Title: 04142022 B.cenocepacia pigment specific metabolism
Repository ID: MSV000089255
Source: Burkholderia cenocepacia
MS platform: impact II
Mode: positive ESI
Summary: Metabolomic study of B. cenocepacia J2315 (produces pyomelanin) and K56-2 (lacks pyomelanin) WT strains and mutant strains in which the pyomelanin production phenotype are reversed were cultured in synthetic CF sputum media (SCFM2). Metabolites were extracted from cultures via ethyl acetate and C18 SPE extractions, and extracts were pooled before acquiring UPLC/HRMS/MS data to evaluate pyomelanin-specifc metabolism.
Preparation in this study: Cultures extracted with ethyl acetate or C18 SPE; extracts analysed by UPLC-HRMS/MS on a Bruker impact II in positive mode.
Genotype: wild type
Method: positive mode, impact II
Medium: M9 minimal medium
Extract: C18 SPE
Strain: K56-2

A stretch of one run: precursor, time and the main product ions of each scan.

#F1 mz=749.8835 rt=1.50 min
| m/z | rel. int. |
|---|---|
| 247.1769 | 7 |
| 263.1711 | 6 |
| 334.2088 | 8 |
| 350.2038 | 8 |
| 465.2290 | 6 |
| 481.2240 | 7 |
| 737.4028 | 100 |
| 738.4033 | 51 |
| 739.4064 | 18 |
| 740.4095 | 6 |

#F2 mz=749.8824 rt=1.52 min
| m/z | rel. int. |
|---|---|
| 247.1763 | 8 |
| 263.1698 | 5 |
| 334.2092 | 8 |
| 350.2048 | 8 |
| 465.2290 | 7 |
| 481.2240 | 8 |
| 737.4030 | 100 |
| 738.4042 | 52 |
| 739.4074 | 16 |
| 740.4128 | 6 |

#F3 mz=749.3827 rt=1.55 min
| m/z | rel. int. |
|---|---|
| 105.1017 | 5 |
| 247.1763 | 10 |
| 334.2098 | 9 |
| 350.2035 | 9 |
| 465.2301 | 7 |
| 481.2253 | 6 |
| 737.4026 | 100 |
| 738.4035 | 47 |
| 739.4062 | 20 |
| 740.4085 | 6 |

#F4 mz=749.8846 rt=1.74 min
| m/z | rel. int. |
|---|---|
| 105.1018 | 6 |
| 247.1765 | 8 |
| 263.1707 | 6 |
| 334.2085 | 8 |
| 465.2331 | 6 |
| 481.2274 | 7 |
| 737.4034 | 100 |
| 738.4064 | 51 |
| 739.4078 | 20 |
| 740.4080 | 6 |

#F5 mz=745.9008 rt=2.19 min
| m/z | rel. int. |
|---|---|
| 86.0600 | 7 |
| 131.0805 | 5 |
| 247.1762 | 7 |
| 263.1712 | 4 |
| 334.2078 | 7 |
| 350.2039 | 4 |
| 465.2327 | 5 |
| 737.4034 | 100 |
| 738.4062 | 54 |
| 739.4092 | 18 |

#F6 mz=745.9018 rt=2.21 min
| m/z | rel. int. |
|---|---|
| 86.0600 | 5 |
| 105.1021 | 4 |
| 247.1771 | 5 |
| 263.1727 | 4 |
| 334.2091 | 7 |
| 350.2033 | 4 |
| 737.4026 | 100 |
| 738.4047 | 46 |
| 739.4080 | 17 |
| 740.4081 | 5 |

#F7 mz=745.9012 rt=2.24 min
| m/z | rel. int. |
|---|---|
| 86.0595 | 4 |
| 105.1023 | 5 |
| 247.1759 | 6 |
| 263.1718 | 5 |
| 334.2089 | 9 |
| 465.2313 | 6 |
| 737.4025 | 100 |
| 738.4056 | 57 |
| 739.4058 | 17 |
| 740.4064 | 5 |

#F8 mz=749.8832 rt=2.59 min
| m/z | rel. int. |
|---|---|
| 247.1773 | 7 |
| 334.2086 | 7 |
| 350.2046 | 4 |
| 465.2319 | 6 |
| 481.2253 | 4 |
| 649.3058 | 4 |
| 737.4019 | 100 |
| 738.4055 | 54 |
| 739.4070 | 19 |
| 740.4116 | 5 |

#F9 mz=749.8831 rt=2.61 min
| m/z | rel. int. |
|---|---|
| 89.1068 | 3 |
| 247.1756 | 7 |
| 334.2081 | 8 |
| 335.2107 | 2 |
| 465.2293 | 6 |
| 481.2226 | 3 |
| 737.4022 | 100 |
| 738.4044 | 49 |
| 739.4078 | 17 |
| 740.4097 | 5 |

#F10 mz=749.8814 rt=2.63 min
| m/z | rel. int. |
|---|---|
| 89.1072 | 2 |
| 247.1764 | 6 |
| 334.2082 | 7 |
| 335.2107 | 2 |
| 465.2307 | 7 |
| 466.2322 | 3 |
| 737.4022 | 100 |
| 738.4039 | 50 |
| 739.4066 | 17 |
| 740.4126 | 5 |

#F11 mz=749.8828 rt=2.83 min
| m/z | rel. int. |
|---|---|
| 247.1767 | 8 |
| 334.2078 | 9 |
| 335.2103 | 3 |
| 465.2296 | 7 |
| 466.2343 | 2 |
| 737.4035 | 100 |
| 738.4051 | 49 |
| 739.4076 | 18 |
| 740.4113 | 4 |
| 743.3535 | 2 |

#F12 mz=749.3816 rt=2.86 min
| m/z | rel. int. |
|---|---|
| 247.1765 | 8 |
| 334.2088 | 9 |
| 465.2313 | 7 |
| 655.2542 | 2 |
| 719.3921 | 2 |
| 737.4037 | 100 |
| 738.4050 | 50 |
| 739.4091 | 17 |
| 740.4106 | 5 |
| 743.3503 | 2 |

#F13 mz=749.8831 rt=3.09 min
| m/z | rel. int. |
|---|---|
| 89.1068 | 2 |
| 247.1765 | 7 |
| 334.2084 | 9 |
| 335.2108 | 2 |
| 465.2299 | 7 |
| 466.2346 | 2 |
| 737.4016 | 100 |
| 738.4032 | 48 |
| 739.4053 | 17 |
| 740.4089 | 5 |

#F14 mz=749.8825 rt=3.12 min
| m/z | rel. int. |
|---|---|
| 89.1069 | 2 |
| 247.1761 | 8 |
| 334.2096 | 7 |
| 335.2112 | 2 |
| 465.2323 | 5 |
| 737.4037 | 100 |
| 738.4062 | 47 |
| 739.4090 | 17 |
| 740.4116 | 4 |
| 743.3547 | 2 |

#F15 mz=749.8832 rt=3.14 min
| m/z | rel. int. |
|---|---|
| 89.1072 | 2 |
| 247.1761 | 6 |
| 334.2079 | 8 |
| 335.2093 | 2 |
| 465.2311 | 5 |
| 466.2325 | 2 |
| 737.4033 | 100 |
| 738.4059 | 51 |
| 739.4080 | 16 |
| 740.4100 | 4 |

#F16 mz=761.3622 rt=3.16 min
| m/z | rel. int. |
|---|---|
| 247.1756 | 5 |
| 399.2186 | 3 |
| 441.1916 | 5 |
| 489.1864 | 3 |
| 655.2486 | 2 |
| 707.3292 | 3 |
| 737.4036 | 3 |
| 758.3773 | 3 |
| 759.3822 | 4 |
| 761.3598 | 100 |

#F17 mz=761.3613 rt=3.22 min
| m/z | rel. int. |
|---|---|
| 72.0808 | 3 |
| 247.1771 | 8 |
| 340.1558 | 3 |
| 358.1685 | 4 |
| 399.2187 | 3 |
| 441.1938 | 6 |
| 443.1868 | 4 |
| 737.4064 | 4 |
| 758.3712 | 4 |
| 761.3617 | 100 |

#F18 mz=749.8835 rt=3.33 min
| m/z | rel. int. |
|---|---|
| 86.0602 | 2 |
| 89.1077 | 2 |
| 131.0812 | 2 |
| 247.1767 | 6 |
| 334.2076 | 8 |
| 465.2285 | 5 |
| 737.4021 | 100 |
| 738.4031 | 52 |
| 739.4077 | 16 |
| 740.4061 | 4 |

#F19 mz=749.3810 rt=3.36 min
| m/z | rel. int. |
|---|---|
| 72.0807 | 2 |
| 86.0595 | 2 |
| 247.1757 | 7 |
| 334.2084 | 8 |
| 465.2302 | 6 |
| 719.3931 | 2 |
| 737.4023 | 100 |
| 738.4045 | 48 |
| 739.4082 | 18 |
| 740.4116 | 4 |

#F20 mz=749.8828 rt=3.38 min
| m/z | rel. int. |
|---|---|
| 86.0600 | 3 |
| 89.1074 | 4 |
| 247.1773 | 8 |
| 334.2088 | 10 |
| 465.2299 | 6 |
| 466.2353 | 2 |
| 737.4030 | 100 |
| 738.4039 | 53 |
| 739.4099 | 18 |
| 740.4095 | 5 |

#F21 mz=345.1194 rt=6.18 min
| m/z | rel. int. |
|---|---|
| 70.0654 | 5 |
| 103.0174 | 18 |
| 120.0447 | 34 |
| 170.0704 | 8 |
| 198.0664 | 100 |
| 199.0684 | 21 |
| 345.1194 | 36 |

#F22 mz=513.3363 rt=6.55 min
| m/z | rel. int. |
|---|---|
| 95.0345 | 12 |
| 108.0421 | 7 |
| 122.0580 | 14 |
| 151.0970 | 27 |
| 183.0867 | 14 |
| 195.1108 | 35 |
| 238.1653 | 16 |
| 266.1487 | 7 |
| 268.1634 | 100 |
| 269.1656 | 18 |

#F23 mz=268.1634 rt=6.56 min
| m/z | rel. int. |
|---|---|
| 95.0340 | 21 |
| 108.0425 | 13 |
| 110.0577 | 14 |
| 122.0581 | 42 |
| 151.0970 | 100 |
| 183.0866 | 52 |
| 195.1104 | 99 |
| 196.1138 | 14 |
| 238.1650 | 46 |
| 268.1634 | 41 |

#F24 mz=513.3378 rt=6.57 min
| m/z | rel. int. |
|---|---|
| 95.0343 | 10 |
| 110.0582 | 5 |
| 122.0577 | 14 |
| 151.0969 | 26 |
| 183.0869 | 14 |
| 195.1108 | 34 |
| 238.1656 | 16 |
| 266.1477 | 7 |
| 268.1633 | 100 |
| 269.1654 | 17 |

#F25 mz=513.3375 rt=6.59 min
| m/z | rel. int. |
|---|---|
| 95.0344 | 10 |
| 108.0424 | 6 |
| 122.0577 | 14 |
| 151.0971 | 26 |
| 183.0868 | 14 |
| 195.1105 | 34 |
| 238.1655 | 16 |
| 266.1478 | 9 |
| 268.1631 | 100 |
| 269.1644 | 17 |

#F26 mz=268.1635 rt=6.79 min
| m/z | rel. int. |
|---|---|
| 95.0344 | 25 |
| 108.0425 | 13 |
| 122.0576 | 43 |
| 151.0968 | 100 |
| 152.1012 | 13 |
| 183.0866 | 56 |
| 195.1105 | 90 |
| 196.1123 | 13 |
| 238.1652 | 45 |
| 268.1630 | 34 |

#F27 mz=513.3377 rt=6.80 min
| m/z | rel. int. |
|---|---|
| 95.0344 | 9 |
| 108.0421 | 5 |
| 122.0578 | 12 |
| 151.0968 | 23 |
| 183.0866 | 12 |
| 195.1106 | 30 |
| 196.1122 | 4 |
| 238.1652 | 14 |
| 268.1630 | 100 |
| 269.1650 | 16 |

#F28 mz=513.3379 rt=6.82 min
| m/z | rel. int. |
|---|---|
| 95.0345 | 9 |
| 108.0419 | 6 |
| 122.0581 | 14 |
| 151.0967 | 24 |
| 183.0865 | 14 |
| 195.1105 | 32 |
| 238.1653 | 13 |
| 268.1631 | 100 |
| 269.1644 | 16 |
| 327.2281 | 5 |

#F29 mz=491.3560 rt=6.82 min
| m/z | rel. int. |
|---|---|
| 73.0523 | 6 |
| 86.0604 | 9 |
| 88.0760 | 5 |
| 100.0756 | 8 |
| 128.1069 | 4 |
| 129.1148 | 39 |
| 199.1809 | 15 |
| 216.1830 | 100 |
| 217.1854 | 14 |
| 246.1803 | 4 |

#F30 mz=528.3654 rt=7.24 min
| m/z | rel. int. |
|---|---|
| 154.1224 | 100 |
| 155.1261 | 9 |
| 171.1491 | 70 |
| 227.1187 | 12 |
| 255.1133 | 7 |
| 283.1068 | 7 |
| 323.2299 | 7 |
| 327.2272 | 6 |
| 341.2429 | 93 |
| 342.2472 | 17 |

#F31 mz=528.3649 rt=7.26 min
| m/z | rel. int. |
|---|---|
| 154.1229 | 98 |
| 155.1265 | 8 |
| 168.1389 | 5 |
| 170.1190 | 4 |
| 171.1491 | 75 |
| 172.1538 | 7 |
| 227.1180 | 4 |
| 323.2326 | 9 |
| 341.2438 | 100 |
| 342.2476 | 18 |

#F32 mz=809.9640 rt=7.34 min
| m/z | rel. int. |
|---|---|
| 70.0654 | 4 |
| 200.1398 | 4 |
| 263.1392 | 23 |
| 264.1431 | 3 |
| 308.1990 | 2 |
| 360.1920 | 100 |
| 361.1951 | 19 |
| 362.1972 | 3 |
| 459.2607 | 3 |
| 809.9624 | 19 |

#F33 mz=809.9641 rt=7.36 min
| m/z | rel. int. |
|---|---|
| 70.0652 | 5 |
| 72.0809 | 3 |
| 200.1396 | 4 |
| 228.1348 | 3 |
| 263.1391 | 26 |
| 264.1408 | 3 |
| 360.1916 | 100 |
| 361.1945 | 20 |
| 459.2600 | 4 |
| 809.9625 | 19 |

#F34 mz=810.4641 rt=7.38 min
| m/z | rel. int. |
|---|---|
| 70.0657 | 3 |
| 200.1392 | 4 |
| 228.1329 | 2 |
| 263.1387 | 23 |
| 264.1433 | 4 |
| 360.1915 | 100 |
| 361.1949 | 19 |
| 362.1977 | 3 |
| 459.2615 | 3 |
| 810.4630 | 19 |

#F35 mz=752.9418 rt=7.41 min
| m/z | rel. int. |
|---|---|
| 70.0650 | 5 |
| 72.0806 | 3 |
| 183.1499 | 3 |
| 195.1131 | 2 |
| 263.1390 | 27 |
| 264.1428 | 5 |
| 360.1922 | 100 |
| 361.1958 | 19 |
| 459.2613 | 3 |
| 752.9413 | 20 |

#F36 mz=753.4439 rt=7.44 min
| m/z | rel. int. |
|---|---|
| 70.0652 | 7 |
| 72.0809 | 4 |
| 169.1336 | 3 |
| 263.1392 | 30 |
| 264.1430 | 5 |
| 360.1916 | 100 |
| 361.1954 | 21 |
| 362.1966 | 3 |
| 459.2602 | 4 |
| 753.4411 | 18 |

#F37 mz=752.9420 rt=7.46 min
| m/z | rel. int. |
|---|---|
| 70.0652 | 8 |
| 72.0809 | 3 |
| 195.1126 | 3 |
| 263.1396 | 29 |
| 264.1430 | 5 |
| 360.1923 | 100 |
| 361.1952 | 20 |
| 362.1983 | 3 |
| 459.2603 | 4 |
| 752.9406 | 18 |

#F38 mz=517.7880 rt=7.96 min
| m/z | rel. int. |
|---|---|
| 86.0598 | 30 |
| 157.1454 | 13 |
| 227.2119 | 5 |
| 228.1587 | 5 |
| 244.2149 | 40 |
| 245.2164 | 9 |
| 381.1842 | 100 |
| 381.6855 | 47 |
| 382.1870 | 21 |
| 489.1885 | 5 |

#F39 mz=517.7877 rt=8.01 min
| m/z | rel. int. |
|---|---|
| 86.0601 | 37 |
| 157.1463 | 16 |
| 227.2119 | 6 |
| 244.2144 | 41 |
| 245.2167 | 8 |
| 354.1366 | 7 |
| 381.1845 | 100 |
| 381.6850 | 44 |
| 382.1865 | 16 |
| 443.1825 | 7 |

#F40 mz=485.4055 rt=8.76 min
| m/z | rel. int. |
|---|---|
| 83.0731 | 9 |
| 99.0919 | 66 |
| 100.0949 | 7 |
| 183.1496 | 7 |
| 207.1860 | 6 |
| 225.1966 | 25 |
| 226.2040 | 33 |
| 227.2063 | 6 |
| 243.2071 | 100 |
| 244.2097 | 17 |

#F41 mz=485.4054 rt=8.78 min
| m/z | rel. int. |
|---|---|
| 83.0730 | 9 |
| 99.0917 | 64 |
| 100.0948 | 7 |
| 183.1492 | 8 |
| 207.1858 | 6 |
| 225.1962 | 25 |
| 226.2034 | 33 |
| 227.2058 | 6 |
| 243.2067 | 100 |
| 244.2089 | 18 |

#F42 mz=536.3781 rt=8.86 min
| m/z | rel. int. |
|---|---|
| 106.0261 | 33 |
| 134.0575 | 21 |
| 177.1118 | 15 |
| 209.1021 | 17 |
| 221.1258 | 39 |
| 264.1806 | 13 |
| 265.1883 | 76 |
| 266.1904 | 15 |
| 294.1788 | 100 |
| 295.1800 | 17 |

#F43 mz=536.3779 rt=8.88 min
| m/z | rel. int. |
|---|---|
| 106.0263 | 39 |
| 134.0571 | 13 |
| 177.1130 | 15 |
| 209.1024 | 16 |
| 221.1261 | 34 |
| 264.1807 | 12 |
| 265.1889 | 72 |
| 266.1904 | 12 |
| 294.1790 | 100 |
| 295.1806 | 21 |

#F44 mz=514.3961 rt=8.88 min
| m/z | rel. int. |
|---|---|
| 83.0729 | 10 |
| 99.0915 | 69 |
| 100.0959 | 8 |
| 183.1495 | 9 |
| 225.1958 | 24 |
| 226.2030 | 31 |
| 242.1983 | 9 |
| 243.2066 | 100 |
| 244.2094 | 17 |
| 265.1888 | 8 |

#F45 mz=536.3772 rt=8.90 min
| m/z | rel. int. |
|---|---|
| 106.0262 | 45 |
| 177.1121 | 14 |
| 209.1025 | 16 |
| 221.1263 | 29 |
| 264.1798 | 10 |
| 265.1878 | 75 |
| 266.1903 | 12 |
| 294.1781 | 100 |
| 295.1794 | 20 |
| 296.1895 | 5 |

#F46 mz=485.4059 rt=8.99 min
| m/z | rel. int. |
|---|---|
| 83.0726 | 10 |
| 99.0913 | 70 |
| 100.0952 | 7 |
| 183.1487 | 8 |
| 207.1847 | 7 |
| 225.1952 | 25 |
| 226.2026 | 34 |
| 227.2056 | 5 |
| 243.2057 | 100 |
| 244.2080 | 17 |

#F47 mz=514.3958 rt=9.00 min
| m/z | rel. int. |
|---|---|
| 83.0727 | 8 |
| 99.0912 | 61 |
| 100.0946 | 7 |
| 183.1487 | 8 |
| 207.1851 | 6 |
| 225.1953 | 25 |
| 226.2026 | 29 |
| 242.1981 | 14 |
| 243.2058 | 100 |
| 244.2082 | 16 |

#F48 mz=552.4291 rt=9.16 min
| m/z | rel. int. |
|---|---|
| 157.1455 | 38 |
| 158.1481 | 14 |
| 159.1518 | 14 |
| 227.2112 | 14 |
| 244.2137 | 100 |
| 245.2158 | 40 |
| 246.2194 | 38 |
| 247.2215 | 38 |
| 248.2259 | 37 |
| 249.2273 | 21 |

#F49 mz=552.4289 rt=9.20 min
| m/z | rel. int. |
|---|---|
| 157.1456 | 38 |
| 158.1483 | 13 |
| 159.1519 | 13 |
| 227.2112 | 14 |
| 244.2139 | 100 |
| 245.2161 | 41 |
| 246.2196 | 38 |
| 247.2216 | 37 |
| 248.2260 | 38 |
| 249.2278 | 20 |

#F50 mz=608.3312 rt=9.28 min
| m/z | rel. int. |
|---|---|
| 149.9971 | 69 |
| 159.9922 | 40 |
| 206.0597 | 54 |
| 218.0593 | 47 |
| 274.1219 | 100 |
| 292.1328 | 66 |
| 305.1273 | 66 |
| 323.1391 | 39 |
| 548.3342 | 79 |
| 578.3338 | 37 |

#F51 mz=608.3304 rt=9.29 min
| m/z | rel. int. |
|---|---|
| 149.9975 | 71 |
| 159.9929 | 47 |
| 206.0598 | 72 |
| 218.0599 | 56 |
| 220.0746 | 41 |
| 222.0423 | 37 |
| 274.1227 | 100 |
| 292.1325 | 74 |
| 305.1284 | 75 |
| 548.3352 | 69 |

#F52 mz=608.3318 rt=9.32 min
| m/z | rel. int. |
|---|---|
| 149.9972 | 71 |
| 159.9927 | 38 |
| 206.0602 | 66 |
| 218.0603 | 50 |
| 274.1223 | 100 |
| 292.1332 | 76 |
| 305.1282 | 75 |
| 323.1385 | 39 |
| 548.3355 | 89 |
| 578.3343 | 39 |

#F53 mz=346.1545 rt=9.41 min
| m/z | rel. int. |
|---|---|
| 149.9972 | 100 |
| 151.9953 | 20 |
| 159.9923 | 49 |
| 161.9928 | 15 |
| 173.0142 | 25 |
| 206.0611 | 31 |
| 218.0593 | 16 |
| 224.0703 | 21 |
| 236.0711 | 19 |
| 278.1181 | 13 |

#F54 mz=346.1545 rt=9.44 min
| m/z | rel. int. |
|---|---|
| 149.9975 | 100 |
| 151.9952 | 22 |
| 159.9930 | 45 |
| 161.9930 | 15 |
| 173.0135 | 32 |
| 206.0599 | 33 |
| 218.0597 | 15 |
| 236.0704 | 19 |
| 278.1181 | 14 |
| 287.1181 | 13 |

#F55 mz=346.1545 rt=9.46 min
| m/z | rel. int. |
|---|---|
| 149.9972 | 100 |
| 151.9951 | 22 |
| 159.9926 | 48 |
| 161.9914 | 16 |
| 173.0133 | 29 |
| 206.0600 | 41 |
| 218.0594 | 17 |
| 224.0727 | 16 |
| 236.0707 | 22 |
| 287.1172 | 16 |

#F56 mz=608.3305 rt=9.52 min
| m/z | rel. int. |
|---|---|
| 149.9969 | 62 |
| 159.9925 | 46 |
| 206.0595 | 61 |
| 218.0594 | 54 |
| 220.0738 | 36 |
| 263.0808 | 35 |
| 274.1219 | 100 |
| 292.1327 | 61 |
| 305.1278 | 75 |
| 548.3342 | 67 |

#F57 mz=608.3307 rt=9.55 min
| m/z | rel. int. |
|---|---|
| 149.9967 | 64 |
| 159.9921 | 42 |
| 206.0591 | 63 |
| 218.0588 | 48 |
| 220.0741 | 39 |
| 274.1214 | 100 |
| 292.1318 | 65 |
| 305.1273 | 75 |
| 323.1375 | 35 |
| 548.3331 | 68 |

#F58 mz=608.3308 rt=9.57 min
| m/z | rel. int. |
|---|---|
| 149.9971 | 63 |
| 159.9926 | 41 |
| 206.0596 | 64 |
| 218.0594 | 47 |
| 222.0421 | 35 |
| 263.0813 | 34 |
| 274.1222 | 100 |
| 292.1326 | 61 |
| 305.1279 | 77 |
| 548.3342 | 76 |

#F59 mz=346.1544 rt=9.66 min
| m/z | rel. int. |
|---|---|
| 91.9555 | 12 |
| 149.9973 | 100 |
| 151.9955 | 23 |
| 159.9926 | 51 |
| 161.9924 | 16 |
| 173.0130 | 20 |
| 206.0595 | 27 |
| 218.0597 | 16 |
| 236.0701 | 16 |
| 260.1061 | 13 |

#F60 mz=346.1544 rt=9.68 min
| m/z | rel. int. |
|---|---|
| 149.9973 | 100 |
| 151.9953 | 20 |
| 159.9929 | 46 |
| 161.9924 | 15 |
| 173.0130 | 25 |
| 206.0600 | 33 |
| 218.0599 | 17 |
| 224.0707 | 13 |
| 236.0706 | 16 |
| 260.1067 | 12 |

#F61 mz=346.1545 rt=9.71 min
| m/z | rel. int. |
|---|---|
| 149.9973 | 100 |
| 151.9957 | 25 |
| 159.9926 | 57 |
| 161.9928 | 16 |
| 173.0133 | 22 |
| 206.0596 | 31 |
| 218.0595 | 18 |
| 224.0705 | 14 |
| 236.0706 | 19 |
| 278.1170 | 12 |

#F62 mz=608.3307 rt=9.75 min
| m/z | rel. int. |
|---|---|
| 149.9973 | 54 |
| 159.9929 | 44 |
| 206.0599 | 59 |
| 218.0599 | 44 |
| 220.0748 | 38 |
| 263.0815 | 33 |
| 274.1224 | 100 |
| 292.1330 | 53 |
| 305.1285 | 72 |
| 548.3353 | 63 |

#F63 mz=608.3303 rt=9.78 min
| m/z | rel. int. |
|---|---|
| 149.9972 | 55 |
| 159.9927 | 42 |
| 206.0598 | 60 |
| 218.0599 | 44 |
| 220.0746 | 36 |
| 263.0814 | 34 |
| 274.1222 | 100 |
| 292.1330 | 56 |
| 305.1281 | 76 |
| 548.3351 | 69 |

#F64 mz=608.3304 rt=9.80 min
| m/z | rel. int. |
|---|---|
| 149.9973 | 53 |
| 159.9928 | 43 |
| 206.0600 | 59 |
| 218.0596 | 46 |
| 220.0753 | 36 |
| 263.0814 | 34 |
| 274.1226 | 100 |
| 292.1332 | 57 |
| 305.1284 | 75 |
| 548.3351 | 68 |

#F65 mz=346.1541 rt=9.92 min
| m/z | rel. int. |
|---|---|
| 149.9973 | 100 |
| 151.9957 | 22 |
| 159.9928 | 53 |
| 161.9930 | 16 |
| 173.0134 | 20 |
| 206.0600 | 33 |
| 218.0595 | 18 |
| 224.0701 | 12 |
| 236.0704 | 17 |
| 260.1070 | 12 |

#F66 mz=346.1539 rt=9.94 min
| m/z | rel. int. |
|---|---|
| 149.9972 | 100 |
| 151.9957 | 21 |
| 159.9926 | 54 |
| 161.9926 | 16 |
| 173.0131 | 24 |
| 206.0596 | 30 |
| 218.0593 | 16 |
| 224.0700 | 12 |
| 236.0696 | 15 |
| 260.1057 | 12 |

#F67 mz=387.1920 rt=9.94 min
| m/z | rel. int. |
|---|---|
| 83.0492 | 10 |
| 147.1161 | 5 |
| 175.0153 | 100 |
| 176.0181 | 5 |
| 227.0456 | 4 |
| 231.0779 | 6 |
| 275.0685 | 7 |
| 331.1303 | 75 |
| 332.1332 | 8 |
| 387.1925 | 51 |

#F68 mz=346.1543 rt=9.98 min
| m/z | rel. int. |
|---|---|
| 149.9969 | 100 |
| 151.9957 | 20 |
| 159.9929 | 46 |
| 161.9930 | 13 |
| 173.0132 | 27 |
| 206.0594 | 30 |
| 218.0602 | 17 |
| 224.0694 | 18 |
| 236.0694 | 17 |
| 287.1166 | 13 |

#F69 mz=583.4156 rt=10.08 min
| m/z | rel. int. |
|---|---|
| 95.0341 | 33 |
| 108.0422 | 22 |
| 122.0570 | 11 |
| 179.1281 | 45 |
| 211.1176 | 31 |
| 223.1417 | 75 |
| 296.1947 | 100 |
| 297.1958 | 15 |
| 310.2101 | 99 |
| 311.2101 | 23 |

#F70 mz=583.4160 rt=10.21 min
| m/z | rel. int. |
|---|---|
| 95.0341 | 27 |
| 179.1276 | 29 |
| 193.1437 | 20 |
| 211.1177 | 17 |
| 223.1412 | 46 |
| 237.1573 | 29 |
| 296.1942 | 100 |
| 297.1962 | 17 |
| 310.2100 | 85 |
| 311.2127 | 19 |

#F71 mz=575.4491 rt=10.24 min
| m/z | rel. int. |
|---|---|
| 73.0519 | 7 |
| 86.0600 | 11 |
| 128.1067 | 7 |
| 142.1225 | 7 |
| 171.1615 | 30 |
| 241.2272 | 17 |
| 258.2299 | 100 |
| 259.2325 | 18 |
| 260.2356 | 8 |
| 573.3024 | 7 |

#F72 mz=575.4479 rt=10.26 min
| m/z | rel. int. |
|---|---|
| 73.0518 | 8 |
| 86.0600 | 11 |
| 128.1067 | 7 |
| 142.1224 | 5 |
| 171.1615 | 30 |
| 241.2273 | 17 |
| 258.2298 | 100 |
| 259.2323 | 18 |
| 260.2362 | 9 |
| 573.3040 | 9 |

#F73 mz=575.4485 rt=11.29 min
| m/z | rel. int. |
|---|---|
| 73.0516 | 13 |
| 86.0597 | 19 |
| 142.1219 | 12 |
| 157.1454 | 31 |
| 185.1770 | 32 |
| 244.2141 | 98 |
| 245.2162 | 17 |
| 255.2435 | 15 |
| 272.2454 | 100 |
| 273.2474 | 19 |

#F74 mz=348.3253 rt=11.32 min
| m/z | rel. int. |
|---|---|
| 72.0814 | 5 |
| 91.0541 | 76 |
| 348.3252 | 100 |

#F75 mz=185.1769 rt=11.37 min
| m/z | rel. int. |
|---|---|
| 72.0807 | 6 |
| 100.0754 | 33 |
| 114.0926 | 6 |
| 128.1067 | 12 |
| 142.1225 | 100 |
| 143.1239 | 10 |
| 156.1377 | 7 |

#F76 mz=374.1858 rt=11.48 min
| m/z | rel. int. |
|---|---|
| 91.9554 | 12 |
| 149.9971 | 100 |
| 151.9957 | 19 |
| 159.9921 | 49 |
| 161.9948 | 15 |
| 173.0124 | 18 |
| 234.0913 | 35 |
| 236.0901 | 10 |
| 246.0912 | 31 |
| 288.1386 | 16 |

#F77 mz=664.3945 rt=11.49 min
| m/z | rel. int. |
|---|---|
| 149.9973 | 39 |
| 234.0910 | 53 |
| 246.0912 | 48 |
| 248.1062 | 41 |
| 291.1125 | 28 |
| 302.1536 | 100 |
| 304.1524 | 34 |
| 333.1597 | 80 |
| 604.3973 | 57 |
| 634.3958 | 33 |

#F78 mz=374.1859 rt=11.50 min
| m/z | rel. int. |
|---|---|
| 91.9551 | 11 |
| 121.9652 | 10 |
| 149.9969 | 100 |
| 151.9954 | 21 |
| 159.9927 | 54 |
| 161.9928 | 14 |
| 173.0125 | 18 |
| 234.0912 | 37 |
| 246.0908 | 33 |
| 288.1386 | 16 |

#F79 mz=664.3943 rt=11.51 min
| m/z | rel. int. |
|---|---|
| 149.9969 | 35 |
| 234.0907 | 47 |
| 246.0902 | 46 |
| 248.1058 | 45 |
| 302.1532 | 100 |
| 304.1519 | 32 |
| 333.1587 | 73 |
| 335.1584 | 27 |
| 604.3969 | 52 |
| 634.3935 | 29 |

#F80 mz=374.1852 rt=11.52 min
| m/z | rel. int. |
|---|---|
| 91.9555 | 13 |
| 149.9973 | 100 |
| 151.9954 | 20 |
| 159.9928 | 47 |
| 161.9932 | 14 |
| 173.0129 | 21 |
| 234.0916 | 39 |
| 246.0915 | 34 |
| 264.1037 | 11 |
| 288.1390 | 18 |

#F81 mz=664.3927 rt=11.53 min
| m/z | rel. int. |
|---|---|
| 149.9974 | 36 |
| 234.0909 | 50 |
| 246.0912 | 50 |
| 248.1059 | 39 |
| 291.1126 | 28 |
| 302.1536 | 100 |
| 304.1531 | 32 |
| 333.1596 | 72 |
| 604.3975 | 51 |
| 634.3954 | 34 |

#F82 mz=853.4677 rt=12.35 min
| m/z | rel. int. |
|---|---|
| 850.5220 | 3 |
| 853.4693 | 100 |

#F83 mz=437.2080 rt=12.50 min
| m/z | rel. int. |
|---|---|
| 195.0122 | 24 |
| 204.0181 | 18 |
| 204.9805 | 17 |
| 261.0434 | 26 |
| 279.0534 | 23 |
| 279.1066 | 22 |
| 297.0637 | 39 |
| 298.1322 | 26 |
| 307.1377 | 75 |
| 437.2077 | 100 |

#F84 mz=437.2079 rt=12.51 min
| m/z | rel. int. |
|---|---|
| 195.0124 | 21 |
| 204.0183 | 19 |
| 222.9914 | 15 |
| 261.0430 | 25 |
| 279.0539 | 28 |
| 279.1068 | 24 |
| 297.0653 | 36 |
| 298.1325 | 24 |
| 307.1375 | 82 |
| 437.2079 | 100 |

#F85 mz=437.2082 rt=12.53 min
| m/z | rel. int. |
|---|---|
| 195.0129 | 35 |
| 204.9809 | 25 |
| 222.9912 | 24 |
| 261.0432 | 40 |
| 279.0546 | 41 |
| 279.1073 | 20 |
| 297.0644 | 46 |
| 298.1325 | 27 |
| 307.1389 | 69 |
| 437.2088 | 100 |

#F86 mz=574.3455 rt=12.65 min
| m/z | rel. int. |
|---|---|
| 149.0223 | 15 |
| 179.1281 | 10 |
| 211.1183 | 6 |
| 223.1417 | 18 |
| 244.2138 | 9 |
| 272.2458 | 11 |
| 296.1940 | 41 |
| 297.1951 | 8 |
| 301.1403 | 100 |
| 302.1440 | 13 |

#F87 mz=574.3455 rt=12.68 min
| m/z | rel. int. |
|---|---|
| 149.0235 | 9 |
| 179.1277 | 12 |
| 211.1173 | 7 |
| 223.1404 | 15 |
| 244.2142 | 15 |
| 272.2466 | 10 |
| 296.1932 | 42 |
| 297.1947 | 9 |
| 301.1399 | 100 |
| 302.1446 | 17 |

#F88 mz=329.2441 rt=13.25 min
| m/z | rel. int. |
|---|---|
| 91.0541 | 100 |
| 240.2687 | 31 |
| 329.2444 | 4 |

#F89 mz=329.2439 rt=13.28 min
| m/z | rel. int. |
|---|---|
| 91.0540 | 100 |
| 240.2683 | 29 |
| 329.2474 | 3 |

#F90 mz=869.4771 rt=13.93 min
| m/z | rel. int. |
|---|---|
| 105.0697 | 3 |
| 869.4798 | 100 |

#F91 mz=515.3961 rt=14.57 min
| m/z | rel. int. |
|---|---|
| 112.0281 | 35 |
| 131.0011 | 17 |
| 223.0482 | 25 |
| 231.1427 | 34 |
| 313.2047 | 13 |
| 350.2573 | 100 |
| 350.7591 | 36 |
| 351.2603 | 11 |
| 387.2417 | 13 |
| 515.3956 | 42 |

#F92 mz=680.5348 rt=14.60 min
| m/z | rel. int. |
|---|---|
| 231.1428 | 13 |
| 240.1477 | 2 |
| 350.2576 | 61 |
| 350.7596 | 24 |
| 351.2606 | 6 |
| 353.2656 | 100 |
| 354.2693 | 21 |
| 515.3956 | 29 |
| 515.8976 | 20 |
| 516.3989 | 6 |

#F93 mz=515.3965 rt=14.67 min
| m/z | rel. int. |
|---|---|
| 112.0279 | 37 |
| 223.0491 | 27 |
| 231.1431 | 38 |
| 295.1949 | 14 |
| 313.2055 | 12 |
| 331.2156 | 13 |
| 350.2578 | 100 |
| 350.7595 | 42 |
| 387.2416 | 16 |
| 515.3964 | 47 |

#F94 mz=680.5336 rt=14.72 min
| m/z | rel. int. |
|---|---|
| 231.1431 | 11 |
| 240.1481 | 3 |
| 350.2578 | 59 |
| 350.7597 | 25 |
| 351.2619 | 6 |
| 353.2660 | 100 |
| 354.2695 | 20 |
| 515.3957 | 30 |
| 515.8983 | 17 |
| 516.3989 | 6 |

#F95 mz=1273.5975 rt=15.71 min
| m/z | rel. int. |
|---|---|
| 581.2426 | 14 |
| 582.2448 | 4 |
| 637.3051 | 100 |
| 638.3086 | 32 |
| 639.3125 | 7 |
| 1273.5994 | 66 |

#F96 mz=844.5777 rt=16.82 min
| m/z | rel. int. |
|---|---|
| 212.2007 | 24 |
| 316.1812 | 92 |
| 317.1833 | 21 |
| 318.1880 | 6 |
| 334.1923 | 44 |
| 335.1943 | 10 |
| 403.2503 | 10 |
| 571.3751 | 100 |
| 572.3772 | 42 |
| 573.3796 | 13 |

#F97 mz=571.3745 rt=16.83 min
| m/z | rel. int. |
|---|---|
| 127.1110 | 14 |
| 144.1384 | 12 |
| 212.2009 | 36 |
| 222.1285 | 17 |
| 254.1702 | 12 |
| 272.1804 | 13 |
| 296.1945 | 24 |
| 316.1810 | 47 |
| 334.1917 | 21 |
| 571.3755 | 100 |

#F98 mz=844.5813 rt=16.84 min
| m/z | rel. int. |
|---|---|
| 212.2008 | 22 |
| 316.1812 | 100 |
| 317.1832 | 21 |
| 318.1862 | 5 |
| 334.1918 | 38 |
| 335.1941 | 8 |
| 403.2504 | 7 |
| 571.3754 | 92 |
| 572.3773 | 39 |
| 573.3793 | 12 |

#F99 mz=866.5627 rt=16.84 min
| m/z | rel. int. |
|---|---|
| 212.2015 | 13 |
| 283.1214 | 11 |
| 326.1763 | 10 |
| 356.1743 | 40 |
| 357.1774 | 9 |
| 425.2318 | 13 |
| 443.2439 | 9 |
| 611.3687 | 11 |
| 680.4272 | 15 |
| 866.5614 | 100 |

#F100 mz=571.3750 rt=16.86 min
| m/z | rel. int. |
|---|---|
| 127.1116 | 28 |
| 144.1382 | 24 |
| 212.2004 | 58 |
| 222.1278 | 24 |
| 254.1692 | 17 |
| 272.1807 | 22 |
| 290.1910 | 16 |
| 316.1807 | 72 |
| 334.1914 | 31 |
| 571.3740 | 100 |
